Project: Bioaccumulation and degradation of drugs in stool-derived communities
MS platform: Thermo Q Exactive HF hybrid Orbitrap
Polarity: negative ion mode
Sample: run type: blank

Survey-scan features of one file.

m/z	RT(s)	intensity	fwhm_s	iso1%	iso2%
357.980	170	8.0e4	2	-	-
209.020	170	6.2e4	3	-	-
255.008	170	6.1e4	3	-	-
256.024	170	6.0e4	2	-	-
229.005	170	5.4e4	2	-	-
214.033	170	4.3e4	3	-	-
124.954	170	3.0e4	16	-	-
140.035	170	2.8e4	3	-	-
200.092	170	2.2e4	14	-	-
307.022	170	1.4e5	2	-	-
316.977	170	1.4e5	2	-	-
112.989	170	6.7e4	15	-	-
384.964	170	6.1e4	2	-	-
142.981	170	4.3e4	7	-	-
375.009	170	3.9e4	3	-	-
316.890	170	3.5e4	3	-	-
218.853	170	2.9e4	8	-	-
112.963	170	2.0e5	8	-	-
215.877	170	1.1e5	7	-	-
116.905	170	9.2e4	2	-	-
312.927	170	3.4e4	6	-	-
128.009	170	3.0e4	5	-	-
275.888	170	2.9e4	4	-	-
205.009	170	2.6e4	4	-	-
86.024	170	2.0e4	7	-	-
274.891	171	5.1e4	4	-	-
262.912	171	4.0e4	7	-	-
386.841	171	4.0e4	6	-	-
178.903	171	3.9e4	4	-	-
239.903	171	2.9e4	5	-	-
229.901	171	2.8e4	4	-	-
333.018	171	2.4e4	3	-	-
257.006	171	2.3e4	3	-	-
209.919	171	2.1e4	4	-	-
319.002	171	2.1e4	6	-	-
146.933	171	2.0e4	5	-	-
194.911	171	2.0e4	4	-	-
316.948	171	1.2e5	4	-	-
214.879	171	6.4e4	5	-	-
136.909	171	5.9e4	5	-	-
182.896	171	3.7e4	4	-	-
160.841	171	3.7e4	4	-	-
335.891	171	3.6e4	5	-	-
197.909	171	3.2e4	4	-	-
280.898	171	3.2e4	3	-	-
388.841	171	3.0e4	5	-	-
275.906	171	3.0e4	5	-	-
92.927	171	3.0e4	4	-	-
170.870	171	2.8e4	4	-	-
172.830	171	2.6e4	4	-	-
188.912	171	2.5e4	5	-	-
339.009	171	2.5e4	7	-	-
235.908	171	2.5e4	4	-	-
187.861	171	2.4e4	3	-	-
325.844	171	2.3e4	3	-	-
326.903	172	2.1e5	5	-	-
102.956	172	1.4e5	6	-	-
184.915	172	1.2e5	6	-	-
207.918	172	9.9e4	5	-	-
91.018	172	9.7e4	4	-	-
240.911	172	8.7e4	7	-	-
328.904	172	7.1e4	7	-	-
104.953	172	5.4e4	5	-	-
384.935	172	4.7e4	4	-	-
316.874	172	3.6e4	5	-	-
175.981	172	3.4e4	7	-	-
238.932	172	3.0e4	4	-	-
462.878	172	2.8e4	2	-	-
315.833	172	2.7e4	2	-	-
248.887	172	2.6e4	5	-	-
144.955	172	2.6e4	14	-	-
94.924	172	2.4e4	3	-	-
372.808	172	2.1e4	2	-	-
133.923	172	2.0e4	6	-	-
180.899	172	1.3e5	5	-	-
260.916	172	1.1e5	6	-	-
387.115	172	7.4e4	2	-	-
121.943	172	3.6e4	5	-	-
238.870	172	3.5e4	3	-	-
349.867	172	3.3e4	5	-	-
330.899	172	3.1e4	4	-	-
320.890	172	2.7e4	3	-	-
303.896	172	2.7e4	4	-	-
172.941	172	2.6e4	4	-	-
237.871	172	2.6e4	4	-	-
256.921	172	2.2e4	3	-	-
394.891	172	9.6e4	5	-	-
162.838	172	3.8e4	4	-	-
396.891	172	3.7e4	5	-	-
472.834	172	2.7e4	3	-	-
168.836	172	2.2e4	2	-	-
115.898	173	3.1e4	12	-	-
172.867	173	2.9e4	3	-	-
189.931	173	3.0e4	5	-	-
87.924	173	2.8e4	4	-	-
91.006	173	2.8e4	4	-	-
136.862	173	2.4e4	5	-	-
148.938	173	2.3e4	5	-	-
112.963	173	2.0e5	2	-	-
116.905	173	8.0e4	8	-	-
84.990	173	4.1e4	5	-	-
244.898	173	2.3e4	4	-	-
89.925	173	2.3e4	2	-	-
224.963	173	2.3e4	3	-	-
190.880	173	2.1e4	4	-	-
332.870	174	1.1e5	5	-	-
207.931	174	3.1e4	7	-	-
221.999	174	3.0e4	3	-	-
249.934	174	2.5e4	3	-	-
155.865	174	2.4e4	6	-	-
341.005	174	2.4e4	3	-	-
346.056	174	2.3e4	4	-	-
231.885	174	2.1e4	5	-	-
322.914	174	6.1e4	6	-	-
191.932	174	3.4e4	5	-	-
231.955	174	3.1e4	2	-	-
373.873	174	2.8e4	6	-	-
322.840	174	2.6e4	5	-	-
338.859	174	2.5e4	6	-	-
303.027	174	2.4e4	5	-	-
78.958	174	1.8e5	2	-	-
300.932	174	5.7e4	7	-	-
310.887	174	4.0e4	4	-	-
153.868	174	3.9e4	7	-	-
200.017	174	3.7e4	3	-	-
311.851	174	2.7e4	3	-	-
332.961	174	2.6e4	3	-	-
340.836	174	2.5e4	6	-	-
181.947	174	1.8e5	6	-	-
254.926	174	1.2e5	6	-	-
305.885	174	5.3e4	8	-	-
400.857	174	4.9e4	6	-	-
156.925	174	4.5e4	5	-	-
254.853	174	3.9e4	6	-	-
281.872	174	3.5e4	7	-	-
296.820	174	3.3e4	6	-	-
251.989	175	4.7e4	3	-	-
404.875	175	3.1e4	2	-	-
390.901	175	2.5e4	5	-	-
90.999	175	2.2e4	3	-	-
214.859	175	2.2e4	7	-	-
112.962	175	1.9e5	2	-	-
264.882	175	1.8e5	6	-	-
154.928	175	1.2e5	7	-	-
237.897	175	1.0e5	6	-	-
90.986	175	8.7e4	3	-	-
116.904	175	8.4e4	7	-	-
242.900	175	5.1e4	5	-	-
384.841	175	5.1e4	3	-	-
338.836	175	5.1e4	3	-	-
334.870	175	3.8e4	5	-	-
301.906	175	3.6e4	4	-	-
222.915	175	3.5e4	5	-	-
186.865	175	3.2e4	7	-	-
306.898	175	3.2e4	3	-	-
337.030	175	2.9e4	11	-	-
436.813	175	2.8e4	3	-	-
406.823	175	2.7e4	3	-	-
319.002	175	2.2e4	4	-	-
284.916	175	1.9e5	4	-	-
113.006	175	1.7e5	1	-	-
316.854	175	1.6e5	4	-	-
336.887	175	1.5e5	3	-	-
294.871	175	9.5e4	3	-	-
226.978	175	9.1e4	11	-	-
236.887	175	8.2e4	7	-	-
352.903	175	7.7e4	4	-	-
197.894	175	6.7e4	4	-	-
178.884	175	6.1e4	3	-	-
310.979	175	6.0e4	3	-	-
434.865	175	6.0e4	2	-	-
170.990	175	5.8e4	4	-	-
152.904	175	5.1e4	4	-	-
304.875	175	5.0e4	6	-	-
185.006	175	4.4e4	5	-	-
456.846	175	4.0e4	2	-	-
414.831	175	4.0e4	2	-	-
231.864	175	3.1e4	6	-	-
368.825	175	3.0e4	4	-	-
416.779	175	2.5e4	2	-	-
281.025	175	2.3e4	2	-	-
210.962	176	2.0e5	3	-	-
292.924	176	9.5e4	2	-	-
179.892	176	7.9e4	3	-	-
412.882	176	6.5e4	2	-	-
154.904	176	5.4e4	4	-	-
174.946	176	4.7e4	4	-	-
346.843	176	3.5e4	3	-	-
318.854	176	3.0e4	4	-	-
173.009	176	2.6e4	3	-	-
180.931	176	2.4e4	3	-	-
198.917	176	8.9e4	4	-	-
142.974	176	3.4e4	7	-	-
235.004	176	2.8e4	5	-	-
267.010	176	2.7e4	11	-	-
362.051	176	2.6e4	3	-	-
98.973	176	2.5e4	8	-	-
120.993	176	2.4e4	2	-	-
140.035	176	2.2e4	19	-	-
398.084	177	1.4e5	2	-	-
376.102	177	1.2e5	2	-	-
368.095	177	1.2e5	2	-	-
326.079	177	8.8e4	2	-	-
378.050	177	6.7e4	2	-	-
159.965	177	6.2e4	4	-	-
394.066	177	6.1e4	2	-	-
241.092	177	5.7e4	3	-	-
132.946	177	5.5e4	3	-	-
474.079	177	4.2e4	2	-	-
518.044	177	3.7e4	2	-	-
172.910	177	3.0e4	14	-	-
384.111	177	2.9e4	2	-	-
186.964	177	2.5e4	3	-	-
436.082	177	2.3e4	2	-	-
282.074	177	2.1e4	3	-	-
173.104	177	2.0e5	3	-	-
316.123	177	1.6e5	2	-	-
111.008	177	1.4e5	4	-	-
154.062	177	1.2e5	5	-	-
361.304	177	1.2e5	1	-	-
247.129	177	1.0e5	2	-	-
459.281	177	9.6e4	1	-	-
277.119	177	6.6e4	2	-	-
407.310	177	6.6e4	1	-	-
181.145	177	6.5e4	1	-	-
280.073	177	6.3e4	2	-	-
294.142	177	6.1e4	2	-	-
383.286	177	5.9e4	2	-	-
496.061	177	5.8e4	2	-	-
265.126	177	5.7e4	2	-	-
238.107	177	5.7e4	2	-	-
299.101	177	5.4e4	2	-	-
137.119	177	5.0e4	2	-	-
320.066	177	4.9e4	2	-	-
216.125	177	4.9e4	2	-	-
420.066	177	4.4e4	2	-	-
178.135	177	3.6e4	1	-	-
328.079	177	3.4e4	2	-	-
261.073	177	3.1e4	1	-	-
271.082	177	3.1e4	3	-	-
208.946	177	2.8e4	7	-	-
466.072	177	2.6e4	1	-	-
68.013	177	2.5e4	14	-	-
142.943	177	2.3e4	3	-	-
163.024	177	2.0e4	3	-	-
147.029	177	1.9e5	4	-	-
133.013	177	1.3e5	3	-	-
88.987	177	1.2e5	6	-	-
362.876	177	1.2e5	4	25	-
243.144	177	5.6e4	1	-	-
434.229	177	5.0e4	2	-	-
226.153	177	4.1e4	1	-	-
436.230	177	3.8e4	1	-	-
112.003	177	2.7e4	4	-	-
249.019	177	2.7e4	4	-	-
293.048	177	2.2e4	2	-	-
287.033	177	2.0e4	6	-	-
113.007	178	1.9e5	5	-	-
221.136	178	1.8e5	2	-	-
289.123	178	9.0e4	2	-	-
286.951	178	8.4e4	3	-	-
236.071	178	6.6e4	1	-	-
332.059	178	4.5e4	2	-	-
231.997	178	4.3e4	3	-	-
208.973	178	4.0e4	3	-	-
253.074	178	3.9e4	1	-	-
403.022	178	3.9e4	3	-	-
145.098	178	3.8e4	2	-	-
331.022	178	3.4e4	4	-	-
239.015	178	3.3e4	4	-	-
238.126	178	3.3e4	1	-	-
163.014	178	2.8e4	9	-	-
475.217	178	2.8e4	1	-	-
283.106	178	2.7e4	2	-	-
171.007	178	2.7e4	8	-	-
255.026	178	2.6e4	7	-	-
273.942	178	2.5e4	5	-	-
85.029	178	2.4e4	4	-	-
205.029	178	2.3e4	4	-	-
419.036	178	2.2e4	2	-	-
373.032	178	2.1e4	3	-	-
291.029	178	2.0e4	3	-	-
351.050	178	1.2e5	2	-	-
367.066	178	1.0e5	2	-	-
149.007	178	6.2e4	2	-	-
407.229	178	5.8e4	2	-	-
461.201	178	5.6e4	2	-	-
235.953	178	2.6e4	2	-	-
90.999	178	2.5e4	8	-	-
112.962	179	1.8e5	4	-	-
409.229	179	1.3e5	2	-	-
140.985	179	1.1e5	9	-	-
307.045	179	6.3e4	2	-	-
477.217	179	5.8e4	2	-	-
375.032	179	4.8e4	2	-	-
405.022	179	4.2e4	3	-	-
529.189	179	4.0e4	1	-	-
343.022	179	3.7e4	2	-	-
250.145	179	2.9e4	2	-	-
373.010	179	2.8e4	3	-	-
355.046	179	2.6e4	2	-	-
301.012	179	2.6e4	4	-	-
116.921	179	1.7e5	1	-	-
303.075	179	1.3e5	2	-	-
369.067	179	1.2e5	2	-	-
353.051	179	7.6e4	2	-	-
371.062	179	4.7e4	1	-	-
437.054	179	4.3e4	2	-	-
255.074	179	2.9e4	2	-	-
421.038	179	2.8e4	1	-	-
309.040	179	2.6e4	2	-	-
443.020	179	2.5e4	1	-	-
271.021	179	2.5e4	6	-	-
333.018	179	2.4e4	10	-	-
451.005	179	3.0e4	1	-	-
449.009	179	2.9e4	2	-	-
340.860	179	1.7e5	2	-	-
154.904	179	1.3e5	4	-	-
342.855	179	1.1e5	3	-	-
200.890	179	1.0e5	4	-	-
89.925	179	7.8e4	4	-	-
148.938	179	7.6e4	4	-	-
268.878	179	6.5e4	4	-	-
344.851	179	5.1e4	2	-	-
392.838	179	3.9e4	3	-	-
286.841	179	3.5e4	3	-	-
150.916	179	3.1e4	4	-	-
214.910	179	2.7e4	4	-	-
199.097	179	2.5e4	7	-	-
188.865	179	2.4e4	5	-	-
91.019	180	9.4e4	7	-	-
102.933	180	9.1e4	4	-	-
92.928	180	8.2e4	4	-	-
334.870	180	7.5e4	5	-	-
209.919	180	6.2e4	5	-	-
104.928	180	5.1e4	3	-	-
156.900	180	5.1e4	4	-	-
408.847	180	4.9e4	3	-	-
196.921	180	4.3e4	5	-	-
150.934	180	4.1e4	3	-	-
174.863	180	3.9e4	4	-	-
292.945	180	3.4e4	6	-	-
211.914	180	3.3e4	4	-	-
298.820	180	3.3e4	4	-	-
414.812	180	2.9e4	3	-	-
244.900	180	2.4e4	5	-	-
90.933	180	2.2e5	4	-	-
328.904	180	1.2e5	5	-	-
296.872	180	4.9e4	4	-	-
346.825	180	4.7e4	3	-	-
348.821	180	4.4e4	2	-	-
218.853	180	4.3e4	4	-	-
406.847	180	3.0e4	3	-	-
344.825	180	2.8e4	6	-	-
119.907	180	2.6e4	7	-	-
312.887	180	2.6e4	4	-	-
298.867	180	2.5e4	2	-	-
226.909	180	2.3e4	3	-	-
336.866	180	2.0e4	4	-	-
390.842	180	6.3e4	3	-	-
410.842	180	4.7e4	2	-	-
476.834	180	4.3e4	3	-	-
91.920	180	3.7e4	3	-	-
182.900	180	3.3e4	3	-	-
80.974	180	2.8e4	13	-	-
178.903	180	2.3e4	18	-	-
202.887	180	2.0e4	2	-	-
266.882	181	1.4e5	4	-	-
388.842	181	5.3e4	5	-	-
330.899	181	5.3e4	4	-	-
396.891	181	3.9e4	5	-	-
136.894	181	3.5e4	5	-	-
318.854	181	3.9e4	4	-	-
162.982	181	2.2e4	4	-	-
402.857	181	2.7e4	5	-	-
215.884	181	2.1e4	3	-	-
248.909	181	2.1e4	5	-	-
196.902	181	2.0e4	2	-	-
277.906	182	2.4e4	5	-	-
314.927	182	2.4e4	5	-	-
464.878	182	2.1e4	3	-	-
410.824	182	2.0e4	4	-	-
111.008	182	5.3e4	1	-	-
322.887	182	2.7e4	5	-	-
237.871	182	2.4e4	15	-	-
474.834	182	2.0e4	5	-	-
213.879	182	1.3e5	7	-	-
124.954	182	2.6e4	15	-	-
208.946	182	2.1e4	2	-	-
153.868	182	2.0e4	3	-	-
316.948	183	3.4e4	7	-	-
164.035	183	2.7e4	11	-	-
400.857	183	2.0e4	4	-	-
174.988	183	2.6e4	5	-	-
135.894	183	2.3e4	5	-	-
296.820	183	3.0e4	3	-	-
254.853	183	2.4e4	15	-	-
121.943	183	2.4e4	5	-	-
123.019	183	2.1e4	15	-	-
90.987	183	9.1e4	2	-	-
